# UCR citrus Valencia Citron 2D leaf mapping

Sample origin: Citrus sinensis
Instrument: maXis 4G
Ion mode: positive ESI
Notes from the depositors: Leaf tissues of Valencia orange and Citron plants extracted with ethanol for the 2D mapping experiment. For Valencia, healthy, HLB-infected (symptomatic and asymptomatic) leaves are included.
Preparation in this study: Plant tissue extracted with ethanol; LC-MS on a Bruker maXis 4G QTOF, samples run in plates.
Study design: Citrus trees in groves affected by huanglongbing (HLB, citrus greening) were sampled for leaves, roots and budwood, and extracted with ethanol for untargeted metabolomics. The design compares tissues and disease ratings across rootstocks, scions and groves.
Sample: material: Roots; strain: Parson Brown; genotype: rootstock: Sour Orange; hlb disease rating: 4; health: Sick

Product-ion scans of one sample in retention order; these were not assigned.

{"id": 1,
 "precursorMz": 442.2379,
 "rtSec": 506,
 "data": [[188.070, 100], [189.070, 9], [199.109, 12], [242.113, 7], [244.132, 34], [255.176, 29], [267.173, 7], [282.149, 7], [374.177, 20], [442.235, 52]]}

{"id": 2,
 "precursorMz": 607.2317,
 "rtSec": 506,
 "data": [[189.056, 4], [290.067, 4], [365.134, 95], [366.139, 16], [462.117, 4], [505.163, 9], [506.180, 6], [507.176, 4], [605.416, 10], [607.230, 100]]}

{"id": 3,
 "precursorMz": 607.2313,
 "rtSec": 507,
 "data": [[123.935, 3], [281.120, 4], [291.080, 4], [305.115, 3], [365.137, 81], [366.133, 12], [506.157, 4], [551.524, 3], [605.432, 6], [607.229, 100]]}

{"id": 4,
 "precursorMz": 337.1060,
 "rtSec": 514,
 "data": [[199.161, 13], [243.874, 13], [289.224, 12], [298.237, 13], [303.115, 12], [305.172, 11], [305.874, 12], [317.689, 13], [324.101, 15], [337.106, 100]]}

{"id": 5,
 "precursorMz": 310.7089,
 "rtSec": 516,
 "data": [[173.046, 24], [189.054, 17], [259.167, 19], [267.179, 14], [287.697, 19], [288.191, 21], [296.699, 100], [297.088, 24], [297.200, 32], [299.205, 13]]}

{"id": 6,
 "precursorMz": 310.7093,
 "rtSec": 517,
 "data": [[191.057, 15], [279.076, 17], [287.696, 36], [288.083, 23], [288.199, 12], [296.697, 100], [297.095, 16], [297.202, 15], [299.698, 12], [308.204, 13]]}

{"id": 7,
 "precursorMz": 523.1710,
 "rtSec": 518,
 "data": [[265.085, 26], [266.083, 6], [281.078, 21], [481.365, 28], [482.369, 11], [498.485, 6], [498.994, 6], [501.174, 6], [507.501, 9], [523.172, 100]]}

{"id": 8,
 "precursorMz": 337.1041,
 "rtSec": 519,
 "data": [[121.044, 61], [177.216, 56], [181.081, 100], [187.026, 65], [227.105, 72], [288.969, 59], [297.081, 70], [312.120, 56], [314.158, 69], [315.366, 61]]}

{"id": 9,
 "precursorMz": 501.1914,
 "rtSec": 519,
 "data": [[149.133, 17], [189.057, 28], [243.097, 26], [259.097, 100], [260.108, 30], [286.066, 20], [338.394, 18], [441.338, 17], [499.257, 17], [499.377, 45]]}

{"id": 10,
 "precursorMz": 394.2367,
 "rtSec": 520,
 "data": [[131.073, 21], [161.097, 25], [163.150, 35], [166.052, 33], [187.079, 94], [188.108, 24], [232.098, 80], [233.102, 19], [244.139, 21], [394.234, 100]]}

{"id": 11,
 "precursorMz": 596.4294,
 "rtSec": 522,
 "data": [[83.049, 3], [105.040, 4], [119.087, 3], [135.116, 3], [236.108, 3], [417.326, 4], [493.325, 8], [537.391, 15], [538.397, 4], [596.429, 100]]}

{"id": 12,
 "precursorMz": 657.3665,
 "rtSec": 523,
 "data": [[425.235, 12], [455.248, 14], [483.236, 11], [527.307, 14], [555.296, 13], [595.395, 53], [596.399, 20], [611.360, 39], [612.384, 12], [657.369, 100]]}

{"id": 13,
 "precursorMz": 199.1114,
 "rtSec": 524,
 "data": [[115.057, 10], [156.962, 13], [157.065, 16], [170.068, 14], [174.973, 35], [176.973, 25], [184.085, 29], [192.979, 17], [195.053, 10], [199.114, 100]]}

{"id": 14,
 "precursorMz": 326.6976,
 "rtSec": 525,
 "data": [[119.084, 17], [159.033, 36], [177.045, 41], [195.054, 100], [239.070, 17], [270.157, 20], [306.181, 53], [306.688, 29], [315.161, 16], [315.191, 37]]}

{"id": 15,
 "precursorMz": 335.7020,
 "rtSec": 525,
 "data": [[137.128, 95], [205.990, 51], [249.081, 62], [270.127, 52], [287.141, 56], [305.686, 100], [315.172, 56], [316.209, 52], [317.706, 69], [323.142, 69]]}

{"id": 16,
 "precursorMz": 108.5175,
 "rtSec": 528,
 "data": [[86.509, 8], [88.025, 8], [98.010, 13], [98.458, 6], [98.512, 100], [98.541, 4], [98.689, 8], [105.011, 9], [108.519, 26]]}

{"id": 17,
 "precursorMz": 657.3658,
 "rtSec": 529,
 "data": [[177.050, 11], [509.290, 12], [527.307, 13], [539.306, 12], [557.318, 13], [595.400, 26], [596.395, 22], [629.373, 12], [655.368, 12], [657.368, 100]]}

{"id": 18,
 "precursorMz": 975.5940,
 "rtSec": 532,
 "data": [[381.212, 6], [382.206, 4], [403.187, 34], [404.191, 13], [493.328, 10], [494.336, 3], [595.396, 100], [596.398, 34], [597.404, 8], [975.595, 12]]}

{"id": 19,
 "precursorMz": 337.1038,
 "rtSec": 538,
 "data": [[97.099, 9], [140.957, 13], [150.100, 9], [171.005, 13], [290.900, 11], [308.854, 9], [308.887, 10], [321.118, 14], [325.122, 10], [337.103, 100]]}

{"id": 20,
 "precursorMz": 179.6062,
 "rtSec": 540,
 "data": [[81.071, 35], [95.084, 11], [109.104, 24], [121.099, 27], [151.073, 18], [159.093, 29], [168.099, 62], [169.947, 14], [170.099, 13], [177.105, 100]]}

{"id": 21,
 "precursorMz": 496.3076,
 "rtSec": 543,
 "data": [[85.065, 25], [121.028, 7], [121.099, 8], [169.122, 46], [252.174, 12], [311.129, 7], [329.135, 8], [335.290, 8], [478.796, 7], [496.306, 100]]}

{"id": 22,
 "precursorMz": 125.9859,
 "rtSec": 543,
 "data": [[84.959, 100], [88.953, 7], [102.970, 22], [115.965, 5], [117.957, 7]]}

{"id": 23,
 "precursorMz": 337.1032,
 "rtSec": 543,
 "data": [[151.149, 13], [179.035, 16], [195.046, 12], [267.872, 16], [270.921, 14], [292.067, 15], [296.240, 15], [305.693, 13], [324.387, 14], [337.105, 100]]}

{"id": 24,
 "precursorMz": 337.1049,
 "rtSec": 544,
 "data": [[159.017, 8], [159.083, 8], [175.004, 9], [297.898, 9], [299.209, 9], [307.174, 9], [312.925, 10], [320.978, 12], [321.259, 10], [337.105, 100]]}

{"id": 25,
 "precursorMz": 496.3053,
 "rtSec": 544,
 "data": [[85.065, 14], [161.131, 17], [166.053, 17], [169.121, 43], [196.109, 16], [252.171, 23], [313.151, 15], [328.196, 15], [451.068, 16], [496.304, 100]]}

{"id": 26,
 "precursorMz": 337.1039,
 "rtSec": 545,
 "data": [[95.086, 10], [120.078, 9], [160.120, 13], [181.021, 14], [185.062, 12], [292.905, 13], [307.089, 10], [323.180, 10], [328.906, 10], [337.105, 100]]}

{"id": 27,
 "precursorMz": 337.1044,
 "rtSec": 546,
 "data": [[127.111, 11], [240.060, 10], [271.863, 10], [275.871, 10], [281.264, 13], [300.879, 10], [303.230, 13], [314.103, 11], [315.214, 13], [337.108, 100]]}

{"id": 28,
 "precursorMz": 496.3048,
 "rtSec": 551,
 "data": [[81.069, 7], [85.065, 28], [121.026, 15], [161.132, 7], [169.123, 62], [170.128, 8], [196.104, 6], [252.172, 13], [265.089, 8], [496.308, 100]]}

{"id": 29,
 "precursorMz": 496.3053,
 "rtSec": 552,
 "data": [[85.064, 12], [161.131, 4], [166.048, 5], [169.122, 31], [170.128, 4], [187.071, 3], [206.162, 3], [252.170, 3], [334.165, 4], [496.306, 100]]}

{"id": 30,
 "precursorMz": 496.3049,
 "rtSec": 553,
 "data": [[85.065, 18], [121.028, 5], [166.049, 6], [169.123, 26], [170.124, 5], [187.073, 4], [196.113, 2], [252.173, 9], [334.163, 4], [496.306, 100]]}

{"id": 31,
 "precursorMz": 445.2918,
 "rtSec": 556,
 "data": [[117.068, 13], [162.137, 10], [163.152, 10], [181.102, 11], [343.225, 23], [344.225, 11], [352.867, 10], [368.236, 12], [443.184, 11], [445.296, 100]]}

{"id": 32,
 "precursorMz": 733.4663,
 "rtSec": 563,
 "data": [[284.810, 5], [310.013, 4], [313.204, 6], [334.109, 6], [335.122, 28], [336.128, 7], [353.268, 19], [354.273, 6], [403.188, 100], [404.192, 12]]}

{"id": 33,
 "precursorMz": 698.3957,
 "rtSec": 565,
 "data": [[119.083, 12], [135.118, 10], [509.286, 10], [539.304, 10], [557.322, 12], [657.364, 52], [658.376, 21], [675.381, 100], [676.381, 46], [693.395, 14]]}

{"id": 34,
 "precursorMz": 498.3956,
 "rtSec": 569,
 "data": [[119.087, 8], [135.116, 12], [173.135, 12], [201.163, 11], [217.192, 9], [227.059, 6], [295.240, 8], [353.308, 7], [381.280, 8], [498.395, 100]]}

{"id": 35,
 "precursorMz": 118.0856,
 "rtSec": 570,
 "data": [[76.932, 4], [118.087, 100]]}

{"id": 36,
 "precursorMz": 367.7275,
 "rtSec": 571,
 "data": [[123.116, 41], [133.102, 37], [135.118, 37], [177.041, 63], [255.152, 43], [282.166, 47], [315.197, 43], [324.196, 100], [324.698, 53], [326.695, 38]]}

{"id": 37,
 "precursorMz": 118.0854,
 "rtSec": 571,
 "data": [[116.961, 6], [117.983, 9], [118.087, 100]]}

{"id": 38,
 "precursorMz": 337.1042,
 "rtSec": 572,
 "data": [[192.903, 14], [213.053, 13], [216.040, 13], [230.116, 13], [265.896, 18], [266.878, 16], [308.908, 14], [315.028, 13], [331.156, 17], [337.103, 100]]}

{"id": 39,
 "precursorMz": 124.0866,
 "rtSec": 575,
 "data": [[115.946, 4], [124.086, 100]]}

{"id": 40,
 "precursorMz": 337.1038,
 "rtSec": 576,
 "data": [[115.057, 11], [195.068, 20], [199.028, 20], [239.058, 12], [295.910, 11], [316.027, 15], [326.673, 12], [333.906, 14], [335.157, 12], [337.104, 100]]}

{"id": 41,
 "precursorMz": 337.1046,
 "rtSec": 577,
 "data": [[153.026, 17], [154.997, 15], [173.031, 13], [203.061, 16], [207.115, 12], [244.054, 13], [247.252, 13], [251.112, 13], [319.200, 23], [337.102, 100]]}

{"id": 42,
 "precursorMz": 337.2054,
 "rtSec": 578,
 "data": [[83.085, 69], [174.986, 60], [175.106, 60], [228.860, 73], [242.104, 58], [313.878, 77], [315.033, 69], [315.064, 65], [324.179, 63], [335.167, 100]]}

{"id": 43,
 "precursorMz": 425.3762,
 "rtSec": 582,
 "data": [[107.087, 24], [109.101, 29], [135.116, 21], [186.139, 25], [187.147, 29], [255.208, 26], [287.237, 23], [323.277, 23], [407.370, 26], [425.381, 100]]}

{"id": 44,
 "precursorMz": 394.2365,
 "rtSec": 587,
 "data": [[98.992, 11], [121.027, 100], [122.032, 8], [152.061, 8], [172.878, 8], [212.110, 8], [248.091, 9], [326.176, 17], [348.720, 9], [351.881, 9]]}

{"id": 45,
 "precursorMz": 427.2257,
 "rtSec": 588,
 "data": [[137.112, 8], [229.087, 7], [348.874, 9], [369.873, 7], [388.188, 8], [402.682, 8], [411.315, 7], [412.225, 7], [425.331, 8], [427.226, 100]]}

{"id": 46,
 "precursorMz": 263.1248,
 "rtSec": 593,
 "data": [[159.039, 19], [177.045, 9], [187.051, 10], [197.053, 9], [230.098, 9], [231.103, 19], [240.108, 83], [249.113, 100], [252.121, 12], [258.118, 10]]}

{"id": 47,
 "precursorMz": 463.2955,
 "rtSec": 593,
 "data": [[95.084, 12], [163.147, 13], [255.108, 16], [424.218, 100], [424.716, 48], [425.229, 15], [427.218, 12], [433.224, 26], [433.719, 25], [442.230, 18]]}

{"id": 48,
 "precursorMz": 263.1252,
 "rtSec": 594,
 "data": [[159.038, 16], [168.044, 13], [177.052, 13], [186.051, 14], [199.065, 13], [231.103, 21], [240.111, 100], [241.120, 12], [249.117, 87], [252.120, 68]]}

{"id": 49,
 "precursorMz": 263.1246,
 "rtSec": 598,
 "data": [[150.032, 19], [159.040, 36], [168.044, 96], [177.049, 100], [186.054, 58], [231.104, 85], [240.111, 64], [249.114, 54], [252.119, 52], [261.123, 39]]}

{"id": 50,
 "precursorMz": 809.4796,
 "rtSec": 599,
 "data": [[163.147, 49], [189.055, 51], [203.071, 15], [243.101, 29], [255.101, 100], [256.105, 17], [269.116, 51], [281.116, 21], [405.244, 89], [406.247, 26]]}

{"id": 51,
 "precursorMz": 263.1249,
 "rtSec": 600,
 "data": [[159.037, 23], [168.044, 78], [177.050, 100], [186.054, 65], [222.099, 15], [231.104, 45], [240.109, 62], [249.116, 24], [252.117, 32], [261.123, 22]]}

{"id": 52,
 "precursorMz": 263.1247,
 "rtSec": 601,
 "data": [[168.043, 97], [177.049, 100], [186.056, 47], [189.054, 14], [222.099, 18], [231.103, 70], [240.108, 59], [249.113, 33], [252.114, 21], [261.124, 47]]}

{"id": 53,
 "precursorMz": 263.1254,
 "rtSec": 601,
 "data": [[159.039, 27], [177.050, 100], [186.053, 31], [231.103, 25], [240.109, 87], [249.113, 37], [252.119, 55], [258.121, 17], [261.124, 24], [263.126, 28]]}

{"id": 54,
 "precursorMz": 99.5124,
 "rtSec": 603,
 "data": [[74.941, 74], [88.021, 100], [89.002, 70], [96.013, 88], [97.008, 47]]}

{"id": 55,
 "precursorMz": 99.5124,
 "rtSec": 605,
 "data": [[88.004, 21], [88.023, 40], [92.951, 10], [97.010, 100], [97.029, 50]]}

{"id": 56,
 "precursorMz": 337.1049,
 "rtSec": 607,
 "data": [[241.213, 17], [294.225, 13], [303.241, 34], [313.201, 14], [319.196, 8], [326.877, 11], [331.216, 68], [335.052, 9], [335.223, 38], [337.105, 100]]}

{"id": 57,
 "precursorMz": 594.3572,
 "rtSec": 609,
 "data": [[86.097, 37], [121.027, 25], [129.077, 19], [166.050, 86], [171.080, 19], [199.110, 63], [331.216, 23], [396.253, 100], [397.260, 74], [551.446, 25]]}

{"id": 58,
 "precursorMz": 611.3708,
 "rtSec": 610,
 "data": [[311.670, 4], [354.211, 4], [354.710, 4], [355.697, 5], [367.222, 6], [411.766, 5], [419.271, 4], [430.197, 4], [522.296, 4], [611.370, 100]]}

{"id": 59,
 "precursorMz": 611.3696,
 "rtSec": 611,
 "data": [[117.011, 3], [159.118, 3], [189.072, 4], [335.342, 5], [418.238, 4], [484.792, 3], [541.339, 3], [575.964, 3], [582.763, 3], [611.375, 100]]}

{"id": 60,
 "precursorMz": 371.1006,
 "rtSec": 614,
 "data": [[167.055, 13], [251.988, 13], [266.996, 31], [268.979, 26], [285.012, 100], [286.008, 24], [299.057, 15], [299.986, 13], [355.071, 98], [356.070, 27]]}
